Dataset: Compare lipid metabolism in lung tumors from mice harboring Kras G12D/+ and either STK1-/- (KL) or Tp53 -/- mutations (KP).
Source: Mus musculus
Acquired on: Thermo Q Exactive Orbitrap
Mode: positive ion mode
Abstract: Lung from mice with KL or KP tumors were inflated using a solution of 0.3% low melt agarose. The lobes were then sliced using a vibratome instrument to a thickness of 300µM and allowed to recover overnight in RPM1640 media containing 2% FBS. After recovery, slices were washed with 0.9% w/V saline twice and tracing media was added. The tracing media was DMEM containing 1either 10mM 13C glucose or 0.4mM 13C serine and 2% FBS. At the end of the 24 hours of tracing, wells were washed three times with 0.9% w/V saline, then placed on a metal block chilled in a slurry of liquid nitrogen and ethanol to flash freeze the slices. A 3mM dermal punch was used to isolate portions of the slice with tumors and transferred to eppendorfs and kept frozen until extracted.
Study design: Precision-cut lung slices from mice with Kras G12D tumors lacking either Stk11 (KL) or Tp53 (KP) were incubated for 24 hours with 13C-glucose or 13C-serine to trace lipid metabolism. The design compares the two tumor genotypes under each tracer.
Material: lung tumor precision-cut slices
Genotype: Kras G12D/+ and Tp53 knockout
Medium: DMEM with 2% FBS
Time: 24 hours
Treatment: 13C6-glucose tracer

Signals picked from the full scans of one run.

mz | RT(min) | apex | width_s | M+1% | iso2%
744.517 | 10.88 | 1.7e6 | 5 | 44 | -
725.559 | 10.88 | 8.7e5 | 4 | - | -
768.517 | 10.89 | 2.6e6 | 5 | 42 | -
1244.784 | 10.89 | 1.5e6 | 6 | - | -
761.543 | 10.90 | 2.6e6 | 5 | 39 | 18
865.562 | 10.90 | 2.5e6 | 9 | - | -
862.624 | 10.90 | 2.3e6 | 7 | 54 | -
614.382 | 10.90 | 7.7e5 | 4 | 72 | -
760.512 | 10.91 | 8.7e6 | 14 | 43 | 12
566.418 | 10.91 | 4.3e6 | 6 | 31 | -
763.522 | 10.91 | 1.5e6 | 11 | - | -
1209.746 | 10.91 | 1.4e6 | 7 | 59 | 39
796.549 | 10.91 | 1.2e6 | 6 | 52 | -
787.548 | 10.91 | 1.1e6 | 4 | - | -
870.754 | 10.92 | 3.4e6 | 41 | - | -
1249.739 | 10.92 | 2.3e6 | 5 | 63 | -
873.764 | 10.92 | 2.2e6 | 51 | 50 | -
921.773 | 10.92 | 2.1e6 | 61 | - | -
784.538 | 10.92 | 1.5e6 | 3 | - | -
1251.837 | 10.92 | 1.2e6 | 5 | 42 | 55
1024.677 | 10.93 | 1.9e6 | 6 | 66 | 22
874.589 | 10.93 | 1.3e6 | 6 | 60 | -
714.505 | 10.93 | 1.2e6 | 6 | - | -
1245.819 | 10.93 | 9.2e5 | 6 | 47 | 47
891.596 | 10.93 | 8.8e5 | 5 | - | -
838.559 | 10.94 | 3.6e6 | 4 | 43 | 16
868.600 | 10.94 | 2.4e6 | 5 | 52 | -
639.497 | 10.94 | 1.7e6 | 6 | 42 | 45
760.539 | 10.94 | 1.3e6 | 4 | - | -
923.779 | 10.94 | 3.8e6 | 62 | - | -
901.804 | 10.94 | 3.7e6 | 46 | - | -
637.490 | 10.94 | 3.4e6 | 5 | 41 | -
884.806 | 10.94 | 3.1e6 | 59 | 61 | -
727.509 | 10.94 | 2.3e6 | 14 | - | -
871.757 | 10.94 | 2.2e6 | 33 | 39 | -
821.532 | 10.94 | 1.4e6 | 5 | 53 | -
952.832 | 10.94 | 1.4e6 | 43 | - | -
683.570 | 10.94 | 1.3e6 | 4 | 50 | 76
776.522 | 10.94 | 1.3e6 | 6 | - | -
679.556 | 10.94 | 1.1e6 | 5 | 52 | 109
713.544 | 10.94 | 9.2e5 | 4 | - | -
779.532 | 10.94 | 8.3e5 | 6 | - | -
687.583 | 10.94 | 7.7e5 | 5 | - | -
797.532 | 10.95 | 3.8e6 | 5 | 53 | 14
920.769 | 10.95 | 3.0e6 | 69 | - | -
563.503 | 10.95 | 2.9e6 | 6 | 36 | -
757.574 | 10.95 | 2.4e6 | 5 | 39 | -
715.550 | 10.95 | 1.0e6 | 5 | 46 | -
566.513 | 10.95 | 9.8e5 | 7 | - | -
814.559 | 10.96 | 8.1e6 | 5 | 46 | 12
803.553 | 10.96 | 1.6e6 | 5 | 38 | -
817.568 | 10.96 | 1.2e6 | 5 | - | -
749.531 | 10.96 | 9.9e5 | 4 | - | -
796.578 | 10.97 | 5.2e6 | 5 | 33 | 10
820.579 | 10.97 | 3.6e6 | 5 | 37 | 15
690.506 | 10.97 | 2.3e6 | 13 | 42 | -
705.553 | 10.97 | 2.0e6 | 6 | 47 | -
693.516 | 10.97 | 1.3e6 | 13 | - | -
713.511 | 10.97 | 1.3e6 | 5 | - | -
676.528 | 10.97 | 1.0e6 | 4 | - | -
800.542 | 10.97 | 8.3e5 | 4 | - | -
779.552 | 10.98 | 3.0e6 | 5 | - | -
811.558 | 10.98 | 1.9e6 | 5 | 42 | -
942.615 | 10.98 | 1.0e6 | 5 | 61 | -
914.574 | 11.00 | 2.4e6 | 5 | 55 | 19
613.595 | 11.00 | 1.6e6 | 20 | - | -
897.548 | 11.00 | 1.2e6 | 5 | 48 | -
794.532 | 11.00 | 1.0e6 | 6 | 50 | -
801.583 | 11.00 | 9.2e5 | 5 | - | -
814.542 | 11.00 | 8.3e5 | 5 | - | -
886.610 | 11.01 | 3.3e6 | 6 | 37 | -
730.528 | 11.01 | 2.4e6 | 5 | - | -
637.518 | 11.01 | 2.3e6 | 6 | 50 | -
787.559 | 11.01 | 1.7e6 | 5 | 66 | 70
886.579 | 11.01 | 1.7e6 | 5 | 43 | -
654.544 | 11.01 | 1.4e6 | 9 | 48 | -
802.519 | 11.01 | 1.3e6 | 5 | 48 | -
640.528 | 11.01 | 1.2e6 | 5 | 33 | -
605.549 | 11.01 | 9.4e5 | 5 | - | -
889.620 | 11.01 | 8.4e5 | 5 | - | -
810.528 | 11.01 | 5.1e6 | 14 | 49 | -
752.522 | 11.01 | 5.0e6 | 10 | 47 | -
834.527 | 11.01 | 2.2e6 | 10 | - | -
849.548 | 11.01 | 1.9e6 | 5 | 49 | -
866.575 | 11.01 | 1.8e6 | 5 | 44 | -
793.583 | 11.01 | 1.5e6 | 5 | 68 | 88
911.564 | 11.01 | 1.2e6 | 7 | 60 | -
835.579 | 11.01 | 1.1e6 | 7 | - | -
931.600 | 11.01 | 1.1e6 | 7 | 52 | -
890.574 | 11.02 | 6.5e6 | 6 | 57 | -
873.548 | 11.02 | 5.8e6 | 5 | 53 | 13
589.518 | 11.02 | 5.8e6 | 9 | 39 | 10
616.528 | 11.02 | 4.3e6 | 5 | 38 | -
755.532 | 11.02 | 4.1e6 | 8 | 52 | -
918.615 | 11.02 | 2.7e6 | 5 | 53 | -
592.528 | 11.02 | 2.4e6 | 9 | 39 | -
700.488 | 11.02 | 2.1e6 | 4 | 43 | -
707.603 | 11.02 | 2.0e6 | 6 | - | -
893.584 | 11.02 | 1.9e6 | 5 | 59 | -
837.641 | 11.02 | 1.6e6 | 5 | 56 | -
588.534 | 11.02 | 9.6e5 | 4 | - | -
862.579 | 11.03 | 9.3e5 | 3 | - | -
561.524 | 11.04 | 1.6e6 | 5 | 42 | -
821.552 | 11.04 | 1.5e6 | 5 | - | -
792.578 | 11.04 | 1.2e6 | 10 | - | -
786.556 | 11.04 | 1.1e6 | 6 | - | -
1081.698 | 11.05 | 2.8e6 | 6 | 78 | 25
612.592 | 11.06 | 3.6e6 | 20 | - | -
613.271 | 11.06 | 2.5e6 | 5 | 23 | -
696.474 | 11.06 | 2.2e6 | 4 | 45 | -
745.498 | 11.06 | 1.9e6 | 5 | - | -
757.537 | 11.06 | 1.8e6 | 7 | 48 | -
766.630 | 11.06 | 1.2e6 | 5 | 65 | 102
584.613 | 11.06 | 9.4e5 | 5 | - | -
751.519 | 11.06 | 8.7e5 | 5 | - | -
739.571 | 11.06 | 8.4e5 | 4 | - | -
566.553 | 11.07 | 5.9e6 | 5 | 47 | -
568.560 | 11.07 | 4.8e6 | 5 | 44 | -
578.593 | 11.07 | 4.7e6 | 5 | 56 | -
729.537 | 11.07 | 4.6e6 | 4 | 64 | -
562.540 | 11.07 | 4.4e6 | 5 | - | -
748.548 | 11.07 | 4.4e6 | 5 | 52 | 14
574.580 | 11.07 | 4.2e6 | 5 | - | -
580.600 | 11.07 | 4.1e6 | 5 | 42 | -
570.567 | 11.07 | 3.4e6 | 4 | - | -
572.573 | 11.07 | 3.3e6 | 4 | 54 | -
560.533 | 11.07 | 3.1e6 | 4 | - | -
563.543 | 11.07 | 2.8e6 | 5 | - | -
577.590 | 11.07 | 2.8e6 | 5 | - | -
751.558 | 11.07 | 2.5e6 | 10 | 38 | -
582.607 | 11.07 | 2.1e6 | 5 | 33 | -
571.570 | 11.07 | 2.1e6 | 4 | - | -
558.526 | 11.07 | 1.8e6 | 5 | - | -
719.531 | 11.07 | 1.6e6 | 12 | 43 | -
726.526 | 11.07 | 1.6e6 | 4 | - | -
805.536 | 11.07 | 1.5e6 | 4 | - | -
770.643 | 11.07 | 1.5e6 | 4 | 37 | 70
752.581 | 11.07 | 1.2e6 | 6 | 50 | -
825.647 | 11.07 | 1.2e6 | 7 | - | -
741.575 | 11.07 | 8.3e5 | 4 | - | -
751.610 | 11.07 | 8.2e5 | 4 | - | -
753.616 | 11.07 | 8.0e5 | 3 | - | -
564.546 | 11.08 | 6.0e6 | 5 | 52 | -
576.587 | 11.08 | 4.4e6 | 5 | - | -
575.583 | 11.08 | 2.9e6 | 4 | - | -
1065.704 | 11.08 | 2.4e6 | 5 | 69 | -
561.536 | 11.08 | 2.1e6 | 4 | - | -
743.553 | 11.08 | 2.0e6 | 5 | 42 | 34
559.530 | 11.08 | 1.7e6 | 3 | - | -
760.609 | 11.08 | 1.2e6 | 5 | 54 | 64
754.590 | 11.08 | 9.7e5 | 4 | - | -
743.583 | 11.08 | 7.9e5 | 4 | - | -
1452.040 | 11.08 | 7.7e5 | 7 | 85 | -
764.623 | 11.08 | 7.7e5 | 4 | 71 | -
857.584 | 11.08 | 4.8e6 | 5 | 44 | 16
776.579 | 11.08 | 3.3e6 | 6 | - | -
793.548 | 11.08 | 2.5e6 | 4 | - | -
756.596 | 11.08 | 1.5e6 | 5 | 66 | 84
948.329 | 11.08 | 1.5e6 | 7 | 49 | -
649.401 | 11.08 | 1.4e6 | 4 | 47 | -
512.197 | 11.08 | 1.4e6 | 5 | - | -
1560.057 | 11.08 | 1.1e6 | 4 | 73 | -
772.548 | 11.08 | 9.9e5 | 8 | 57 | -
536.277 | 11.08 | 9.3e5 | 4 | - | -
779.590 | 11.08 | 8.0e5 | 7 | - | -
840.557 | 11.09 | 6.5e6 | 5 | 41 | 13
711.594 | 11.09 | 3.7e6 | 6 | - | -
707.578 | 11.09 | 2.6e6 | 6 | 44 | -
715.605 | 11.09 | 1.9e6 | 6 | 35 | -
802.538 | 11.09 | 1.6e6 | 8 | 51 | -
714.602 | 11.09 | 1.4e6 | 6 | - | -
776.522 | 11.09 | 1.3e6 | 4 | 56 | -
739.526 | 11.09 | 1.3e6 | 8 | - | -
778.558 | 11.09 | 1.1e6 | 4 | - | -
823.547 | 11.09 | 1.0e6 | 5 | - | -
713.623 | 11.09 | 9.6e5 | 5 | - | -
732.552 | 11.09 | 9.4e5 | 6 | - | -
635.539 | 11.09 | 8.9e5 | 5 | - | -
657.234 | 11.10 | 5.8e6 | 5 | 26 | -
723.540 | 11.10 | 3.7e6 | 5 | 40 | -
816.573 | 11.10 | 3.1e6 | 5 | 44 | -
1263.829 | 11.10 | 1.7e6 | 5 | 64 | -
799.548 | 11.10 | 1.6e6 | 4 | 56 | -
846.578 | 11.10 | 9.9e5 | 5 | - | -
972.734 | 11.10 | 9.8e5 | 9 | 54 | -
1033.733 | 11.11 | 4.3e6 | 5 | 56 | 18
709.584 | 11.11 | 3.1e6 | 6 | - | -
960.532 | 11.11 | 2.1e6 | 5 | 102 | -
787.530 | 11.12 | 1.9e6 | 12 | 46 | -
512.277 | 11.12 | 1.9e6 | 5 | 30 | -
709.608 | 11.12 | 1.5e6 | 6 | - | -
822.527 | 11.12 | 1.2e6 | 6 | - | -
639.534 | 11.12 | 1.1e6 | 5 | - | -
717.611 | 11.12 | 8.4e5 | 6 | - | -
792.543 | 11.12 | 7.8e5 | 3 | - | -
611.539 | 11.13 | 8.1e6 | 5 | 40 | 11
871.569 | 11.13 | 7.5e6 | 5 | 59 | 19
1024.677 | 11.13 | 6.5e6 | 5 | 50 | 25
769.548 | 11.13 | 4.4e6 | 5 | 44 | -
713.598 | 11.13 | 3.3e6 | 6 | - | -
712.596 | 11.13 | 1.8e6 | 6 | - | -
530.287 | 11.13 | 1.4e6 | 4 | - | -
602.512 | 11.13 | 1.1e6 | 8 | - | -
960.626 | 11.14 | 3.3e6 | 5 | 44 | -
1229.772 | 11.14 | 3.1e6 | 6 | 69 | 23
1042.738 | 11.14 | 1.6e6 | 4 | 35 | -
736.511 | 11.14 | 1.4e6 | 7 | 45 | -
1006.666 | 11.14 | 1.2e6 | 4 | 67 | -
659.511 | 11.15 | 2.9e6 | 6 | 33 | -
786.527 | 11.15 | 2.9e6 | 14 | - | -
583.508 | 11.15 | 1.4e6 | 6 | - | -
799.530 | 11.15 | 1.0e6 | 7 | - | -
768.517 | 11.15 | 9.4e5 | 6 | 53 | -
771.514 | 11.15 | 3.3e6 | 5 | - | -
679.448 | 11.15 | 3.1e6 | 6 | 52 | -
584.541 | 11.15 | 2.7e6 | 5 | - | -
782.612 | 11.15 | 2.7e6 | 5 | - | -
587.552 | 11.15 | 2.7e6 | 6 | - | -
768.544 | 11.15 | 1.7e6 | 5 | - | -
724.588 | 11.15 | 1.4e6 | 7 | - | -
777.535 | 11.15 | 1.3e6 | 6 | - | -
764.581 | 11.15 | 1.3e6 | 6 | - | -
546.309 | 11.15 | 1.1e6 | 5 | - | -
1450.083 | 11.15 | 9.1e5 | 4 | 111 | -
761.572 | 11.15 | 8.3e5 | 4 | - | -
594.575 | 11.16 | 7.4e6 | 5 | 34 | -
588.555 | 11.16 | 6.3e6 | 6 | - | -
586.548 | 11.16 | 3.8e6 | 6 | - | -
912.623 | 11.16 | 3.6e6 | 7 | - | -
596.582 | 11.16 | 3.4e6 | 5 | - | -
1504.077 | 11.16 | 2.2e6 | 4 | 94 | 47
585.545 | 11.16 | 2.1e6 | 5 | - | -
780.605 | 11.16 | 1.9e6 | 6 | 73 | -
725.592 | 11.16 | 1.9e6 | 7 | - | -
726.595 | 11.16 | 1.6e6 | 7 | - | -
765.585 | 11.16 | 1.5e6 | 5 | - | -
604.609 | 11.16 | 1.4e6 | 6 | 53 | -
602.602 | 11.16 | 1.4e6 | 5 | - | -
600.596 | 11.16 | 1.1e6 | 4 | 59 | -
590.562 | 11.17 | 8.3e6 | 5 | 55 | -
1498.057 | 11.17 | 3.4e6 | 4 | 84 | 51
798.527 | 11.17 | 2.1e6 | 7 | - | -
727.599 | 11.17 | 2.0e6 | 6 | 74 | 100
726.504 | 11.17 | 1.6e6 | 7 | 53 | -
771.576 | 11.17 | 1.6e6 | 4 | - | -
598.589 | 11.17 | 1.2e6 | 6 | 43 | -
702.507 | 11.17 | 1.2e6 | 5 | - | -
608.622 | 11.17 | 1.1e6 | 4 | - | -
779.602 | 11.17 | 1.1e6 | 4 | - | -
820.601 | 11.17 | 8.2e5 | 9 | - | -
788.632 | 11.17 | 7.9e5 | 5 | - | -
589.558 | 11.18 | 4.2e6 | 6 | - | -
722.582 | 11.18 | 3.0e6 | 10 | 57 | -
784.618 | 11.18 | 2.7e6 | 5 | 53 | 74
783.615 | 11.18 | 1.6e6 | 5 | - | -
767.592 | 11.18 | 1.5e6 | 5 | 61 | 83
763.579 | 11.18 | 1.4e6 | 5 | - | -
606.616 | 11.18 | 1.3e6 | 6 | 39 | -
778.597 | 11.18 | 1.3e6 | 6 | - | -
730.609 | 11.18 | 1.2e6 | 5 | - | -
603.605 | 11.18 | 8.8e5 | 4 | - | -
709.555 | 11.18 | 8.7e5 | 4 | - | -
818.594 | 11.18 | 7.8e5 | 8 | - | -
1453.047 | 11.19 | 3.8e6 | 4 | 84 | 43
731.612 | 11.19 | 2.2e6 | 5 | 39 | 49
615.534 | 11.19 | 1.4e6 | 5 | 42 | -
1408.037 | 11.19 | 1.3e6 | 4 | 67 | -
897.622 | 11.19 | 1.1e6 | 4 | 83 | -
775.569 | 11.19 | 1.0e6 | 9 | - | -
1660.088 | 11.19 | 8.9e5 | 3 | 136 | -
597.586 | 11.19 | 8.5e5 | 5 | - | -
787.628 | 11.19 | 8.4e5 | 5 | - | -
1411.046 | 11.19 | 7.8e5 | 3 | 75 | -
914.573 | 11.20 | 7.0e6 | 4 | 40 | -
765.537 | 11.20 | 2.1e6 | 13 | - | -
1636.090 | 11.20 | 2.0e6 | 5 | 76 | 66
1459.067 | 11.20 | 1.6e6 | 5 | 66 | 58
920.595 | 11.20 | 1.1e6 | 5 | - | -
1642.109 | 11.20 | 1.1e6 | 3 | 98 | -
813.576 | 11.20 | 9.5e5 | 8 | - | -
740.523 | 11.20 | 9.2e5 | 15 | - | -
677.558 | 11.21 | 5.9e6 | 5 | 43 | -
763.558 | 11.21 | 1.6e6 | 4 | 43 | -
933.545 | 11.21 | 1.5e6 | 4 | 67 | -
746.532 | 11.21 | 1.1e6 | 5 | 46 | -
917.584 | 11.21 | 9.3e5 | 5 | - | -
777.573 | 11.22 | 4.6e6 | 4 | 30 | -
870.615 | 11.22 | 2.6e6 | 5 | - | -
774.564 | 11.22 | 2.3e6 | 7 | - | -
1784.155 | 11.22 | 9.1e5 | 4 | - | -
903.617 | 11.22 | 9.0e5 | 6 | - | -
873.598 | 11.22 | 8.2e5 | 5 | - | -
622.480 | 11.22 | 8.1e5 | 5 | - | -
833.563 | 11.22 | 5.4e6 | 7 | 38 | -
896.594 | 11.22 | 4.1e6 | 7 | - | -
638.571 | 11.22 | 2.1e6 | 6 | - | -
817.591 | 11.22 | 9.7e5 | 8 | - | -
823.610 | 11.22 | 7.7e5 | 13 | - | -
811.570 | 11.23 | 2.6e6 | 11 | 36 | -
639.574 | 11.23 | 2.4e6 | 7 | - | -
640.577 | 11.23 | 2.1e6 | 6 | - | -
898.601 | 11.23 | 2.0e6 | 5 | 59 | -
635.561 | 11.23 | 1.6e6 | 7 | - | -
819.598 | 11.23 | 1.3e6 | 8 | - | -
917.633 | 11.23 | 1.2e6 | 6 | - | -
889.619 | 11.23 | 1.1e6 | 8 | 64 | -
641.581 | 11.24 | 2.6e6 | 5 | - | -
642.584 | 11.24 | 2.3e6 | 6 | - | -
644.591 | 11.24 | 1.8e6 | 6 | 44 | -
643.588 | 11.24 | 1.5e6 | 5 | - | -
636.564 | 11.24 | 1.5e6 | 6 | - | -
855.558 | 11.24 | 1.5e6 | 6 | - | -
737.551 | 11.24 | 1.4e6 | 3 | - | -
1791.147 | 11.24 | 1.4e6 | 5 | 116 | -
918.637 | 11.24 | 1.4e6 | 6 | 90 | 90
662.475 | 11.24 | 1.3e6 | 8 | 54 | -
901.611 | 11.24 | 1.3e6 | 6 | - | -
614.571 | 11.24 | 8.8e5 | 10 | - | -
646.598 | 11.24 | 8.5e5 | 4 | - | -
1774.121 | 11.25 | 7.3e6 | 5 | 115 | 65
893.584 | 11.25 | 7.0e6 | 6 | 41 | 31
913.620 | 11.25 | 4.6e6 | 6 | 59 | 39
909.545 | 11.25 | 4.0e6 | 8 | 54 | -
1750.121 | 11.25 | 3.6e6 | 5 | 115 | 58
637.567 | 11.25 | 2.3e6 | 6 | - | -
902.808 | 11.25 | 1.8e6 | 13 | - | -
872.594 | 11.25 | 1.7e6 | 6 | - | -
739.558 | 11.25 | 1.7e6 | 4 | - | -
583.324 | 11.25 | 1.7e6 | 7 | - | -
852.553 | 11.25 | 1.6e6 | 5 | 64 | -
745.548 | 11.25 | 1.4e6 | 10 | - | -
902.614 | 11.25 | 1.4e6 | 5 | - | -
827.664 | 11.25 | 1.4e6 | 6 | - | -
1767.149 | 11.25 | 1.1e6 | 4 | 88 | 53
618.585 | 11.25 | 9.0e5 | 9 | - | -
802.595 | 11.25 | 8.1e5 | 18 | - | -
763.531 | 11.26 | 8.5e6 | 14 | - | -
928.833 | 11.26 | 4.9e6 | 65 | - | -
741.565 | 11.26 | 2.4e6 | 4 | 57 | 94
740.561 | 11.26 | 1.6e6 | 4 | - | -
856.569 | 11.26 | 1.3e6 | 9 | 68 | -
738.555 | 11.26 | 1.3e6 | 3 | - | -
603.293 | 11.26 | 1.2e6 | 6 | - | -
882.570 | 11.26 | 1.1e6 | 5 | - | -
871.619 | 11.26 | 1.0e6 | 6 | - | -
736.549 | 11.26 | 9.8e5 | 4 | - | -
821.604 | 11.26 | 9.2e5 | 13 | - | -
1794.158 | 11.26 | 8.6e5 | 5 | - | -
620.566 | 11.27 | 5.6e6 | 6 | 48 | 13
809.605 | 11.27 | 2.7e6 | 5 | 45 | -
925.805 | 11.27 | 2.2e6 | 44 | - | -
927.811 | 11.27 | 2.1e6 | 48 | - | -
854.554 | 11.27 | 1.9e6 | 16 | - | -
745.577 | 11.27 | 1.7e6 | 3 | - | -
1650.088 | 11.27 | 1.7e6 | 8 | 59 | 49
764.506 | 11.27 | 1.3e6 | 6 | - | -
858.754 | 11.27 | 1.1e6 | 25 | 55 | -
900.608 | 11.27 | 1.0e6 | 6 | - | -
513.537 | 11.27 | 9.2e5 | 4 | - | -
842.812 | 11.27 | 8.9e5 | 6 | - | -
645.545 | 11.27 | 8.7e5 | 4 | - | -
675.589 | 11.28 | 5.0e6 | 4 | 41 | -
734.569 | 11.28 | 2.3e6 | 4 | 46 | -
822.563 | 11.28 | 1.2e6 | 4 | 45 | -
568.529 | 11.28 | 1.1e6 | 4 | - | -
903.810 | 11.28 | 3.6e6 | 53 | 52 | 32
512.197 | 11.28 | 3.1e6 | 13 | - | -
1723.101 | 11.28 | 2.4e6 | 5 | 86 | 64
764.533 | 11.28 | 2.4e6 | 12 | - | -
805.574 | 11.28 | 2.1e6 | 8 | - | -
1703.117 | 11.28 | 9.9e5 | 10 | - | -
828.666 | 11.28 | 9.4e5 | 5 | - | -
859.579 | 11.28 | 9.2e5 | 8 | - | -
772.548 | 11.28 | 8.8e5 | 8 | - | -
978.847 | 11.28 | 8.5e5 | 20 | 71 | -
828.553 | 11.29 | 2.9e6 | 6 | 58 | -
794.553 | 11.29 | 2.8e6 | 6 | 50 | -
788.570 | 11.29 | 2.5e6 | 2 | - | -
787.567 | 11.29 | 2.2e6 | 5 | - | -
901.784 | 11.29 | 1.9e6 | 17 | - | -
926.808 | 11.29 | 8.6e5 | 23 | - | -
789.574 | 11.30 | 3.4e6 | 6 | 49 | 61
1699.100 | 11.30 | 3.3e6 | 5 | 90 | 65
835.580 | 11.30 | 2.8e6 | 8 | - | -
1649.084 | 11.30 | 1.7e6 | 13 | - | -
1261.814 | 11.30 | 1.4e6 | 7 | - | -
1773.004 | 11.30 | 1.2e6 | 6 | 96 | -
767.542 | 11.30 | 8.8e5 | 6 | - | -
688.527 | 11.30 | 8.3e5 | 4 | - | -
832.569 | 11.31 | 5.0e6 | 7 | - | -
699.546 | 11.31 | 3.5e6 | 5 | - | -
700.549 | 11.31 | 3.2e6 | 6 | - | -
840.574 | 11.31 | 3.1e6 | 4 | 49 | -
727.575 | 11.31 | 2.9e6 | 6 | 47 | -
786.564 | 11.31 | 2.2e6 | 5 | - | -
649.401 | 11.31 | 1.7e6 | 4 | 35 | -
873.621 | 11.31 | 1.5e6 | 6 | 46 | -
823.548 | 11.31 | 1.4e6 | 5 | - | -
798.565 | 11.31 | 1.4e6 | 5 | - | -
709.578 | 11.31 | 8.0e5 | 6 | - | -
